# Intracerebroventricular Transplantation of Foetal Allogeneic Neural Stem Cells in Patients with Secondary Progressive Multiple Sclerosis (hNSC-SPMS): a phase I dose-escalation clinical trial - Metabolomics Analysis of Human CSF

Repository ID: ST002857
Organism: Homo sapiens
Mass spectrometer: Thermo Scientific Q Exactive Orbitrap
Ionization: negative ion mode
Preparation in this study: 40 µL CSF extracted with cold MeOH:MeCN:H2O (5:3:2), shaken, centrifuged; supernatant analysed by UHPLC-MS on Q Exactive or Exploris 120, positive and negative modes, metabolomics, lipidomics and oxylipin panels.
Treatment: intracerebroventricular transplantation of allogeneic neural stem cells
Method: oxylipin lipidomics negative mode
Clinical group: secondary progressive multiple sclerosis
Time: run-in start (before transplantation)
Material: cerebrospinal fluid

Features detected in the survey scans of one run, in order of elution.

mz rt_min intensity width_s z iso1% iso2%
151.0697 1.11 3.1e4 66 - - -
257.1008 1.11 3.0e4 2 - - -
286.9699 1.11 2.3e4 3 - - -
271.2283 1.11 2.0e4 3 - - -
123.9453 1.11 2.5e4 14 - - -
200.0936 1.12 2.5e4 11 - - -
179.0708 1.12 2.2e4 4 - - -
263.1149 1.12 2.2e4 4 - - -
211.1086 1.13 2.5e4 11 - - -
195.0883 1.13 2.1e4 14 - - -
224.0315 1.13 5.9e4 6 - - -
149.0348 1.13 2.5e4 4 - - -
274.1316 1.13 2.4e4 10 - - -
176.0460 1.13 2.3e4 3 - - -
214.0734 1.13 2.3e4 6 - - -
172.9907 1.14 1.6e5 6 - - -
263.1041 1.14 1.4e5 6 - - -
174.0773 1.14 2.7e4 15 - - -
190.0730 1.14 2.6e4 9 - - -
191.0568 1.14 2.6e4 12 - - -
188.0926 1.14 2.5e4 3 - - -
218.1045 1.15 2.5e4 11 - - -
222.9992 1.15 2.4e4 6 - - -
131.0432 1.15 2.2e4 3 - - -
242.1047 1.15 2.2e4 8 - - -
403.9040 1.15 2.1e4 3 - - -
122.0712 1.16 2.5e4 19 - - -
170.9436 1.16 2.1e4 3 - - -
244.9977 1.17 4.9e4 5 - - -
254.9267 1.17 4.2e4 39 - - -
165.0187 1.17 2.6e4 13 - - -
226.9659 1.17 2.5e4 28 - - -
244.8977 1.17 2.4e4 5 - - -
260.1156 1.17 2.2e4 4 - - -
213.0776 1.18 2.8e4 25 - - -
187.0971 1.19 1.5e5 7 - - -
209.0790 1.19 3.0e4 6 - - -
223.1086 1.19 2.3e4 4 - - -
227.0937 1.20 2.3e4 3 - - -
118.9316 1.20 2.4e4 5 - - -
215.1287 1.20 2.0e4 3 - - -
225.0075 1.21 2.6e5 7 - - -
130.0580 1.21 1.2e5 10 - - -
164.9563 1.21 5.6e4 71 - - -
226.0068 1.21 3.5e4 6 - - -
154.9953 1.21 2.5e4 32 - - -
162.9950 1.21 2.3e4 3 - - -
259.9467 1.21 2.1e4 4 - - -
169.0863 1.22 2.3e4 9 - - -
227.0040 1.22 2.2e4 5 - - -
373.9946 1.22 3.2e4 8 - - -
226.0240 1.22 2.5e4 22 - - -
242.0554 1.22 2.4e4 23 - - -
187.0138 1.23 9.2e4 11 - - -
189.0110 1.23 3.1e4 8 - - -
259.0139 1.23 2.7e4 9 - - -
200.0935 1.23 2.5e4 9 - - -
273.1360 1.23 2.3e4 13 - - -
197.0427 1.24 1.3e5 11 - - -
241.0689 1.24 6.4e4 11 - - -
136.8935 1.24 4.2e4 7 - - -
241.1194 1.24 4.1e4 63 - - -
125.8991 1.24 2.1e4 5 - - -
189.1127 1.24 2.3e4 4 - - -
180.8990 1.25 4.4e4 52 - - -
396.8912 1.25 2.6e4 4 - - -
261.9144 1.26 3.7e4 72 - - -
163.0507 1.26 2.0e4 6 - - -
186.9290 1.26 3.9e4 52 - - -
743.1406 1.27 2.6e4 22 - - -
285.0655 1.27 2.3e4 17 - - -
127.8725 1.27 2.2e4 5 - - -
132.0444 1.28 2.8e4 24 - - -
122.0600 1.28 2.4e4 14 - - -
182.0817 1.29 4.1e4 86 - - -
255.1352 1.29 3.4e4 63 - - -
131.0433 1.29 2.2e4 4 - - -
190.0730 1.29 2.0e4 5 - - -
127.0866 1.30 2.2e5 65 - - -
339.9197 1.30 4.4e4 72 - - -
152.0820 1.30 4.1e4 68 - - -
179.0708 1.30 2.4e4 6 - - -
387.0978 1.30 2.1e4 4 - - -
164.8947 1.31 4.1e4 147 - - -
312.9274 1.31 2.3e4 4 - - -
271.2283 1.31 2.1e4 9 - - -
363.8909 1.32 2.8e4 11 - - -
328.9042 1.32 2.7e4 35 - - -
585.9819 1.32 2.7e4 13 - - -
196.9714 1.32 2.2e4 9 - - -
131.0703 1.32 1.9e5 10 - - -
225.1243 1.32 3.2e4 61 - - -
118.9651 1.32 2.3e4 7 - - -
175.9589 1.32 2.2e4 6 - - -
215.1287 1.32 2.1e4 6 - - -
199.0579 1.33 3.6e4 6 - - -
237.1357 1.33 2.1e4 10 - - -
266.1514 1.33 2.0e4 6 - - -
238.1198 1.33 2.6e4 7 - - -
187.9412 1.33 2.5e4 17 - - -
256.1305 1.33 2.3e4 19 - - -
283.2647 1.33 2.2e4 8 - - -
153.1025 1.34 7.7e4 72 - - -
108.0442 1.34 6.6e4 70 - - -
114.9351 1.34 4.9e4 63 - - -
222.1246 1.34 4.6e4 65 - - -
131.0352 1.35 9.0e4 6 - - -
128.0706 1.35 3.1e4 75 - - -
176.9979 1.35 2.4e4 26 - - -
229.8742 1.36 2.3e4 10 - - -
587.9790 1.36 2.3e4 15 - - -
179.0709 1.36 2.0e4 2 - - -
303.9891 1.37 5.7e4 38 - - -
236.1405 1.37 5.1e4 66 - - -
329.9014 1.37 4.1e4 71 - - -
260.9164 1.37 2.1e4 7 - - -
206.9724 1.37 3.9e4 67 - - -
189.0076 1.37 3.3e4 20 - - -
211.1085 1.37 3.0e4 49 - - -
252.1356 1.37 2.8e4 35 - - -
198.9360 1.37 2.1e4 11 - - -
178.9772 1.38 1.5e5 69 - - -
131.0352 1.38 8.7e4 3 - - -
192.9284 1.38 7.1e4 128 - - -
160.8919 1.38 6.4e4 148 - - -
150.9820 1.38 4.2e4 48 - - -
297.9011 1.38 3.5e4 26 - - -
205.0979 1.38 2.7e4 45 - - -
257.9138 1.38 2.5e4 7 - - -
136.8933 1.39 3.6e4 4 - - -
365.8884 1.39 3.4e4 25 - - -
132.0656 1.39 2.8e4 37 - - -
596.0108 1.39 2.3e4 10 - - -
186.8651 1.39 2.1e4 6 - - -
197.9020 1.39 3.5e4 29 - - -
156.9985 1.39 2.4e4 32 - - -
235.9261 1.40 1.5e5 64 - - -
162.8926 1.40 9.0e4 149 - - -
102.9475 1.40 4.3e4 62 - - -
225.8973 1.40 2.9e4 28 - - -
180.1136 1.40 2.5e4 40 - - -
190.9279 1.41 1.1e5 64 - - -
154.0977 1.41 3.8e4 67 - - -
185.0424 1.41 2.3e4 13 - - -
310.8545 1.41 2.2e4 4 - - -
169.0863 1.41 2.1e4 9 - - -
143.0453 1.41 1.1e5 73 - - -
132.9224 1.41 7.2e4 84 - - -
152.9776 1.41 5.4e4 69 - - -
195.1134 1.41 4.3e4 75 - - -
136.8935 1.41 3.6e4 13 - - -
248.1406 1.41 3.5e4 56 - - -
207.8365 1.41 2.5e4 9 - - -
114.0742 1.41 2.3e4 10 - - -
227.0935 1.41 2.0e4 6 - - -
184.0973 1.42 3.2e4 71 - - -
249.9783 1.42 3.0e4 25 - - -
310.9314 1.42 2.6e4 36 - - -
250.1562 1.42 2.2e4 10 - - -
241.8921 1.42 2.2e4 3 - - -
335.9608 1.42 2.1e4 3 - - -
271.2282 1.42 2.0e4 4 - - -
167.0819 1.43 1.0e5 69 - - -
205.8394 1.43 2.6e4 14 - - -
281.9504 1.43 2.4e4 10 - - -
263.1517 1.43 2.2e4 13 - - -
180.9233 1.43 2.1e4 8 - - -
190.9493 1.43 2.0e4 3 - - -
155.0705 1.43 2.0e4 2 - - -
140.0707 1.43 1.3e5 94 - - -
139.0867 1.43 2.7e4 73 - - -
144.9584 1.44 3.9e4 71 - - -
213.1242 1.44 2.3e4 32 - - -
286.9699 1.45 2.4e4 21 - - -
521.0830 1.45 2.1e4 11 - - -
146.0238 1.45 4.7e4 9 - - -
188.9487 1.46 3.1e4 71 - - -
283.2646 1.46 2.1e4 4 - - -
257.1759 1.47 2.2e4 5 - - -
155.0817 1.47 1.4e5 69 - - -
172.0972 1.47 3.6e4 30 - - -
175.0870 1.47 2.4e4 24 - - -
150.9879 1.47 2.2e4 4 - - -
312.9510 1.48 1.1e5 6 - - -
283.9480 1.48 3.6e4 6 - - -
369.9848 1.48 2.3e4 4 - - -
239.1401 1.48 2.0e4 13 - - -
355.9692 1.49 5.4e4 6 - - -
136.0394 1.49 3.0e4 82 - - -
329.8591 1.49 2.9e4 7 - - -
302.9221 1.49 2.2e4 4 - - -
411.9590 1.49 2.2e5 6 1 18 -
311.9430 1.49 1.5e5 7 - - -
301.9141 1.49 6.2e4 7 - - -
315.9489 1.49 5.1e4 6 - - -
255.9529 1.49 4.2e4 7 - - -
403.9723 1.49 4.0e4 7 - - -
469.9416 1.49 2.6e4 4 - - -
223.1087 1.49 2.5e4 34 - - -
345.9405 1.49 2.4e4 4 - - -
303.9114 1.49 2.4e4 4 - - -
319.9247 1.49 2.2e4 3 - - -
199.1084 1.49 2.1e4 15 - - -
213.0254 1.50 2.4e5 6 - - -
167.0194 1.50 1.2e5 7 - - -
302.9958 1.50 5.1e4 6 - - -
328.9951 1.50 2.9e4 6 - - -
194.9238 1.50 2.8e4 98 - - -
284.9556 1.50 2.7e4 5 - - -
214.0246 1.50 2.4e4 4 - - -
337.8910 1.50 2.4e4 6 - - -
129.0295 1.50 2.2e4 8 - - -
275.0010 1.50 2.1e4 4 - - -
329.9536 1.51 1.3e5 7 - - -
300.9998 1.51 6.5e4 6 - - -
479.9705 1.51 5.5e4 4 - - -
146.0814 1.51 4.0e4 54 - - -
207.1136 1.51 4.0e4 73 - - -
291.8850 1.51 4.0e4 10 - - -
357.9486 1.51 7.5e4 7 - - -
327.8621 1.51 2.6e4 8 - - -
250.1199 1.51 2.4e4 30 - - -
246.1250 1.51 2.3e4 36 - - -
293.8824 1.51 2.3e4 6 - - -
347.9199 1.52 2.9e4 6 - - -
266.1514 1.52 2.0e4 11 - - -
213.1130 1.53 2.2e4 16 - - -
229.1443 1.53 2.1e4 21 - - -
122.0600 1.55 2.6e4 28 - - -
447.0646 1.55 2.2e4 8 - - -
196.1087 1.56 6.2e4 64 - - -
118.0498 1.56 5.6e4 63 - - -
231.9676 1.56 3.1e4 63 - - -
208.0725 1.56 2.2e4 16 - - -
141.0660 1.57 1.0e5 69 - - -
181.0976 1.57 7.8e4 70 - - -
183.1133 1.57 5.4e4 69 - - -
209.1292 1.57 2.9e4 72 - - -
258.1361 1.57 2.3e4 10 - - -
179.0708 1.57 2.3e4 8 - - -
271.2282 1.57 2.2e4 22 - - -
257.1760 1.57 2.2e4 4 - - -
237.1358 1.57 2.1e4 5 - - -
500.0906 1.57 2.0e4 4 - - -
137.0710 1.57 2.0e5 73 - - -
143.0816 1.57 3.8e4 57 - - -
175.9589 1.57 2.1e4 8 - - -
129.0658 1.59 4.6e4 55 - - -
310.8545 1.59 2.7e4 23 - - -
273.1360 1.59 2.1e4 11 - - -
236.1041 1.59 4.9e4 61 - - -
159.0557 1.59 2.0e4 4 - - -
150.0551 1.60 3.5e4 70 - - -
197.0927 1.61 5.9e4 66 - - -
168.1135 1.61 5.4e4 62 - - -
122.0712 1.61 3.1e4 36 - - -
129.0448 1.61 2.8e4 54 - - -
207.1248 1.61 2.4e4 31 - - -
347.9788 1.61 2.0e4 5 - - -
123.0553 1.61 2.3e5 75 - - -
126.0550 1.61 1.6e5 72 - - -
147.0555 1.61 7.8e4 68 - - -
111.0552 1.61 5.7e4 67 - - -
239.9031 1.61 5.7e4 56 - - -
157.0611 1.61 4.8e4 64 - - -
224.1039 1.61 3.7e4 61 - - -
140.0581 1.61 3.0e4 66 - - -
250.1562 1.61 2.0e4 5 - - -
264.1357 1.61 2.0e4 4 - - -
180.0772 1.62 8.2e4 64 - - -
179.0820 1.62 7.2e4 68 - - -
124.0393 1.62 6.1e4 71 - - -
193.0978 1.62 4.1e4 69 - - -
191.0821 1.62 4.0e4 63 - - -
200.0825 1.62 2.3e4 12 - - -
213.0883 1.62 2.2e4 9 - - -
150.0664 1.63 3.1e5 69 - - -
138.0551 1.63 1.3e5 68 - - -
153.0661 1.63 1.0e5 69 - - -
182.0929 1.63 8.4e4 65 - - -
152.0708 1.63 2.8e4 74 - - -
237.1358 1.63 2.2e4 9 - - -
263.1517 1.63 2.0e4 2 - - -
177.0663 1.63 4.2e4 65 - - -
165.0661 1.64 1.0e5 67 - - -
210.1245 1.64 3.2e4 65 - - -
196.0723 1.64 2.6e4 17 - - -
307.8561 1.65 2.9e4 17 - - -
137.0458 1.65 2.7e4 26 - - -
256.1305 1.65 2.3e4 9 - - -
151.0868 1.65 6.0e4 66 - - -
145.9298 1.65 4.6e4 63 - - -
159.0557 1.65 2.2e4 2 - - -
187.0065 1.66 1.6e5 11 - - -
202.1081 1.66 3.4e4 64 - - -
116.0342 1.67 2.6e4 41 - - -
316.9482 1.67 2.2e4 6 - - -
587.9790 1.67 2.1e4 6 - - -
213.1130 1.67 2.1e4 2 - - -
171.0768 1.67 4.4e4 57 - - -
156.0658 1.67 3.8e4 65 - - -
136.8930 1.67 3.1e4 3 - - -
123.9453 1.67 2.5e4 36 - - -
257.1759 1.67 2.0e4 4 - - -
146.9377 1.68 1.3e5 66 - - -
192.0774 1.68 7.4e4 64 - - -
206.0932 1.69 1.0e5 65 - - -
119.0337 1.69 8.2e4 21 - - -
188.0824 1.69 7.6e4 68 - - -
112.0392 1.69 6.2e4 115 - - -
209.0929 1.69 3.5e4 58 - - -
238.1197 1.69 3.0e4 28 - - -
170.0816 1.69 2.5e4 38 - - -
585.9818 1.69 2.5e4 20 - - -
347.9788 1.69 2.2e4 6 - - -
226.1197 1.69 2.1e4 2 - - -
149.0540 1.69 2.1e4 11 - - -
170.0928 1.69 5.0e4 62 - - -
195.0883 1.69 2.7e4 30 - - -
160.8412 1.69 2.7e4 25 - - -
251.1152 1.69 2.6e4 33 - - -
181.0715 1.69 2.6e4 43 - - -
162.8383 1.69 2.5e4 17 - - -
156.0769 1.69 2.2e4 21 - - -
198.0880 1.70 4.3e4 63 - - -
149.0711 1.71 1.5e5 69 - - -
196.8943 1.71 3.4e4 74 - - -
195.0771 1.71 3.4e4 64 - - -
185.0926 1.71 3.3e4 59 - - -
202.9645 1.71 2.6e4 20 - - -
205.0727 1.71 3.4e4 29 - - -
163.0506 1.71 2.9e4 33 - - -
149.0347 1.72 2.9e4 28 - - -
181.0613 1.72 2.4e4 38 - - -
521.0832 1.72 2.2e4 8 - - -
184.1086 1.72 2.1e4 4 - - -
258.1361 1.72 2.0e4 3 - - -
207.9308 1.73 1.5e5 56 - - -
194.0930 1.73 1.2e5 64 - - -
208.1088 1.73 7.6e4 67 - - -
218.0934 1.73 4.2e4 65 - - -
233.9467 1.73 3.9e4 69 - - -
151.0392 1.73 3.5e4 13 - - -
150.0300 1.73 3.4e4 32 - - -
209.1041 1.73 3.2e4 60 - - -
223.1198 1.73 2.9e4 52 - - -
172.0509 1.73 2.9e4 31 - - -
245.9833 1.73 2.7e4 39 - - -
158.0352 1.73 2.4e4 22 - - -
183.0769 1.73 6.9e4 68 - - -
183.9123 1.73 4.2e4 38 - - -
181.8969 1.73 3.5e4 37 - - -
225.8972 1.73 2.4e4 19 - - -
118.9651 1.73 2.4e4 40 - - -
191.0568 1.74 2.9e4 27 - - -
135.0190 1.74 2.0e4 11 - - -
212.1039 1.75 3.3e4 59 - - -
122.0237 1.75 2.6e4 45 - - -
241.8922 1.75 2.4e4 21 - - -
239.1402 1.75 2.1e4 2 - - -
587.9789 1.75 2.1e4 9 - - -
297.9010 1.75 2.6e4 32 - - -
365.8883 1.75 2.0e4 13 - - -
193.1090 1.76 4.1e4 63 - - -
199.1084 1.76 2.2e4 15 - - -
235.9445 1.77 1.1e5 62 - - -
247.1202 1.77 5.2e4 66 - - -
281.9503 1.77 3.1e4 36 - - -
596.0106 1.77 2.3e4 6 - - -
215.1286 1.77 2.1e4 14 - - -
270.2158 1.77 2.0e4 4 - - -
179.9356 1.77 8.7e4 53 - - -
141.0296 1.77 3.3e4 36 - - -
232.1092 1.77 3.2e4 63 - - -
257.9138 1.77 2.5e4 19 - - -
115.0289 1.77 2.4e4 4 - - -
256.1304 1.77 2.4e4 7 - - -
198.9359 1.77 2.3e4 13 - - -
262.1311 1.77 2.3e4 11 - - -
146.9603 1.78 1.6e5 83 - - -
190.0617 1.78 3.1e4 37 - - -
138.0663 1.78 9.1e4 67 - - -
164.9304 1.78 3.7e4 66 - - -
214.0733 1.78 3.1e4 21 - - -
129.0295 1.78 2.3e4 11 - - -
281.9685 1.78 2.2e4 7 - - -
166.0978 1.79 1.0e5 64 - - -
233.1044 1.79 5.6e4 65 - - -
222.0883 1.79 4.2e4 62 - - -
161.0712 1.79 4.1e4 65 - - -
234.1248 1.79 3.8e4 66 - - -
174.0773 1.79 2.6e4 36 - - -
149.9360 1.80 1.0e5 117 - - -
220.1090 1.80 7.0e4 65 - - -
168.0771 1.80 7.0e4 64 - - -
194.9733 1.80 5.4e4 65 - - -
158.0715 1.80 4.0e4 62 - - -
256.1206 1.80 3.1e4 32 - - -
274.1315 1.80 2.8e4 31 - - -
263.1154 1.80 2.2e4 5 - - -
